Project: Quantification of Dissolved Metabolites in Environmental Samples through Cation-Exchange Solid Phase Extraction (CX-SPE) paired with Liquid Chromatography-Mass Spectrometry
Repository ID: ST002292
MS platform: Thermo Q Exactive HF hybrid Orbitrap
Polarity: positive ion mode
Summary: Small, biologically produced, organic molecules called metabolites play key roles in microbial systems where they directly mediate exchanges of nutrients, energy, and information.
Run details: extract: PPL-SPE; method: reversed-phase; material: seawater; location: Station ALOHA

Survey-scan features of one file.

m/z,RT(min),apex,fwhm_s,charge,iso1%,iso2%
220.133,5.79,6.3e4,3,-,-,-
240.150,5.81,4.2e5,4,1,14,11
188.165,5.82,1.4e5,3,-,-,-
146.073,5.82,6.0e4,3,-,-,-
153.127,5.82,1.8e5,3,-,-,-
193.120,5.82,1.4e5,3,-,-,-
216.196,5.83,1.6e5,3,-,-,-
354.239,5.83,1.1e5,3,-,-,-
222.527,5.84,6.3e4,8,-,-,-
135.117,5.84,6.1e4,5,-,-,-
369.286,5.85,1.4e5,3,-,-,-
121.101,5.85,1.5e5,4,-,-,-
216.159,5.86,3.4e5,3,1,14,-
221.115,5.86,2.7e5,3,-,-,-
163.112,5.86,1.1e5,3,-,-,-
272.186,5.86,1.1e5,4,-,-,-
343.202,5.86,7.0e4,2,-,-,-
119.086,5.86,9.0e4,4,-,-,-
123.081,5.86,6.1e4,11,-,-,-
145.101,5.86,6.1e4,4,-,-,-
227.128,5.87,1.1e5,4,-,-,-
191.107,5.87,5.9e4,5,-,-,-
207.095,5.87,1.3e5,3,-,-,-
245.139,5.89,1.3e5,3,-,-,-
290.196,5.90,6.1e4,3,-,-,-
453.344,5.90,8.6e4,4,-,-,-
196.133,5.91,1.3e5,3,-,-,-
410.218,5.93,6.8e4,20,-,-,-
186.222,5.93,1.2e5,5,-,-,-
188.563,5.96,4.6e5,11,-,-,-
439.197,5.99,6.5e4,62,-,-,-
228.179,6.00,2.9e5,1,-,-,-
156.991,6.00,1.4e5,111,-,-,-
113.036,6.00,1.2e5,5,-,-,-
183.989,6.00,1.1e5,30,-,-,-
220.133,6.00,9.9e4,2,-,-,-
421.186,6.00,6.3e4,64,-,-,-
293.138,6.00,6.0e4,12,-,-,-
157.029,6.00,2.0e5,277,-,-,-
554.286,6.00,1.9e5,2,-,-,-
192.976,6.00,1.8e5,403,1,20,-
111.538,6.00,7.0e4,6,-,-,-
363.180,6.00,6.2e4,69,-,-,-
526.434,6.01,1.7e5,3,1,37,-
383.170,6.01,8.1e4,34,-,-,-
222.530,6.01,7.6e4,3,-,-,-
553.452,6.01,6.8e4,2,-,-,-
326.280,6.01,6.4e4,2,-,-,-
213.178,6.01,5.3e5,2,2,28,-
111.541,6.01,3.8e5,8,-,-,-
190.979,6.01,3.1e5,429,-,-,-
491.300,6.01,2.9e5,3,1,22,-
171.035,6.01,2.2e5,279,-,-,-
137.988,6.01,1.9e5,215,-,-,-
527.267,6.01,1.8e5,2,1,35,37
435.333,6.01,1.6e5,2,-,-,-
152.017,6.01,1.6e5,193,-,-,-
197.067,6.01,1.2e5,3,-,-,-
248.145,6.01,6.5e4,2,-,-,-
169.017,6.01,6.1e4,11,-,-,-
185.023,6.02,3.1e5,7,-,-,-
227.674,6.02,1.7e5,3,-,-,-
238.160,6.02,1.7e5,2,-,-,-
538.310,6.02,1.3e5,2,-,-,-
155.994,6.02,1.3e5,359,-,-,-
459.351,6.02,1.2e5,3,-,-,-
254.135,6.02,1.1e5,3,-,-,-
555.290,6.02,6.8e4,2,-,-,-
552.449,6.02,1.7e5,3,-,-,-
194.975,6.02,1.3e5,330,-,-,-
227.983,6.02,8.2e4,68,-,-,-
452.836,6.02,6.5e4,1,-,-,-
425.181,6.02,6.5e4,20,-,-,-
407.170,6.02,6.4e4,92,-,-,-
343.307,6.02,6.3e4,2,-,-,-
410.181,6.02,6.1e4,5,-,-,-
472.318,6.02,5.9e4,3,-,-,-
152.995,6.03,1.6e5,579,-,-,-
222.528,6.03,1.2e5,4,-,-,-
379.175,6.03,7.9e4,87,-,-,-
349.165,6.03,7.3e4,85,-,-,-
409.186,6.03,7.0e4,25,-,-,-
414.212,6.03,6.0e4,15,-,-,-
284.128,6.03,1.0e5,36,-,-,-
196.133,6.03,7.1e4,3,-,-,-
351.180,6.03,6.3e4,97,-,-,-
397.186,6.03,6.2e4,59,-,-,-
384.296,6.05,1.9e5,5,1,16,-
195.994,6.05,8.6e4,428,-,-,-
175.075,6.06,9.0e4,4,-,-,-
367.269,6.06,7.3e4,6,-,-,-
389.251,6.07,1.3e5,6,1,23,-
188.563,6.08,4.4e5,2,-,-,-
215.128,6.09,2.9e5,3,1,13,-
260.186,6.09,1.9e5,3,-,-,-
151.112,6.09,8.9e4,4,-,-,-
237.110,6.09,7.4e4,3,-,-,-
121.101,6.09,6.8e4,6,-,-,-
167.107,6.09,2.0e5,5,-,-,-
133.101,6.09,1.0e5,3,-,-,-
123.117,6.10,1.4e5,3,-,-,-
169.122,6.10,1.3e5,4,-,-,-
209.115,6.10,1.3e5,3,-,-,-
232.191,6.10,7.4e4,3,-,-,-
197.117,6.10,6.8e4,3,-,-,-
154.070,6.10,6.6e4,3,-,-,-
187.133,6.10,3.1e5,3,1,10,-
218.157,6.11,1.2e5,76,-,-,-
222.529,6.14,6.4e4,9,-,-,-
228.160,6.15,7.0e4,3,-,-,-
201.150,6.15,6.5e4,38,-,-,-
210.128,6.17,6.0e4,3,-,-,-
144.138,6.18,5.2e5,3,1,8,-
163.039,6.19,8.6e4,4,-,-,-
203.128,6.30,1.2e5,3,-,-,-
162.068,6.30,9.7e4,2,-,-,-
182.581,6.30,7.7e4,2,-,-,-
361.197,6.30,6.1e4,2,-,-,-
178.099,6.31,6.3e4,3,-,-,-
188.563,6.32,4.1e5,2,-,-,-
262.180,6.32,1.4e5,3,-,-,-
187.133,6.36,8.3e4,3,-,-,-
340.072,6.36,7.9e4,10,-,-,-
181.072,6.36,6.8e4,10,-,-,-
198.149,6.36,5.4e5,3,1,14,-
196.048,6.36,4.4e5,10,2,19,-
180.073,6.36,4.2e5,13,2,16,-
274.090,6.36,3.9e5,3,2,34,-
391.284,6.36,2.5e5,5,1,27,-
259.148,6.36,2.1e5,35,-,-,-
209.077,6.36,1.9e5,2,-,-,-
258.207,6.36,1.6e5,3,-,-,-
190.058,6.36,1.3e5,5,-,-,-
228.232,6.36,1.3e5,6,-,-,-
261.217,6.36,1.1e5,3,-,-,-
279.031,6.36,9.5e4,6,-,-,-
262.050,6.36,9.2e4,8,-,-,-
170.154,6.36,8.4e4,3,-,-,-
185.115,6.36,8.1e4,3,-,-,-
189.065,6.36,7.8e4,4,-,-,-
213.924,6.36,7.2e4,6,-,-,-
113.060,6.36,6.9e4,4,-,-,-
238.141,6.36,6.4e4,3,-,-,-
145.065,6.36,6.1e4,5,-,-,-
237.000,6.36,6.0e4,4,-,-,-
436.342,6.36,5.8e4,4,-,-,-
176.554,6.37,3.6e5,10,-,-,-
167.548,6.37,3.5e5,3,2,16,-
216.159,6.37,3.4e5,3,-,-,-
217.089,6.37,2.7e5,23,-,-,-
216.096,6.37,2.5e5,16,-,-,-
163.075,6.37,1.9e5,4,-,-,-
163.133,6.37,1.8e5,7,-,-,-
195.138,6.37,1.8e5,3,1,17,-
199.181,6.37,1.6e5,13,-,-,-
213.149,6.37,1.4e5,3,-,-,-
186.185,6.37,8.7e4,5,-,-,-
139.112,6.37,7.0e4,9,-,-,-
235.130,6.37,6.5e4,2,-,-,-
189.060,6.37,3.0e5,13,2,17,-
177.127,6.37,6.3e4,3,-,-,-
296.141,6.38,9.8e4,3,-,-,-
199.054,6.38,7.7e4,12,-,-,-
294.000,6.38,7.1e4,18,-,-,-
320.057,6.38,6.3e4,7,-,-,-
222.530,6.38,7.3e4,5,-,-,-
328.041,6.39,5.9e4,3,-,-,-
183.989,6.40,1.0e5,17,-,-,-
209.077,6.41,1.8e5,17,-,-,-
240.069,6.42,5.9e4,36,-,-,-
111.021,6.43,3.0e5,2,-,-,-
201.131,6.44,6.8e4,58,-,-,-
238.159,6.48,7.1e4,3,-,-,-
178.991,6.49,7.2e4,355,-,-,-
199.988,6.51,3.3e5,18,-,-,-
356.186,6.51,1.9e5,10,1,24,-
151.075,6.51,7.5e4,9,-,-,-
222.530,6.52,6.6e4,7,-,-,-
229.144,6.52,5.8e4,3,-,-,-
101.985,6.53,1.3e5,458,-,-,-
199.030,6.53,3.2e5,297,-,-,-
195.102,6.54,2.2e5,3,-,-,-
111.021,6.56,3.6e5,9,-,-,-
438.083,6.57,8.8e4,15,-,-,-
382.057,6.57,6.1e4,9,-,-,-
128.036,6.58,6.4e4,8,-,-,-
222.531,6.59,6.7e4,6,-,-,-
268.170,6.60,7.0e4,3,-,-,-
230.175,6.60,6.0e4,3,-,-,-
209.154,6.61,1.1e5,3,-,-,-
227.164,6.61,6.3e4,4,-,-,-
177.055,6.62,9.5e4,3,-,-,-
183.989,6.65,9.4e4,4,-,-,-
200.165,6.66,7.5e4,8,-,-,-
173.165,6.66,2.0e5,3,-,-,-
102.533,6.68,3.4e5,56,-,-,-
305.207,6.70,1.0e5,81,-,-,-
179.107,6.70,6.6e4,5,-,-,-
114.039,6.71,7.4e4,31,-,-,-
199.988,6.73,2.8e5,3,-,-,-
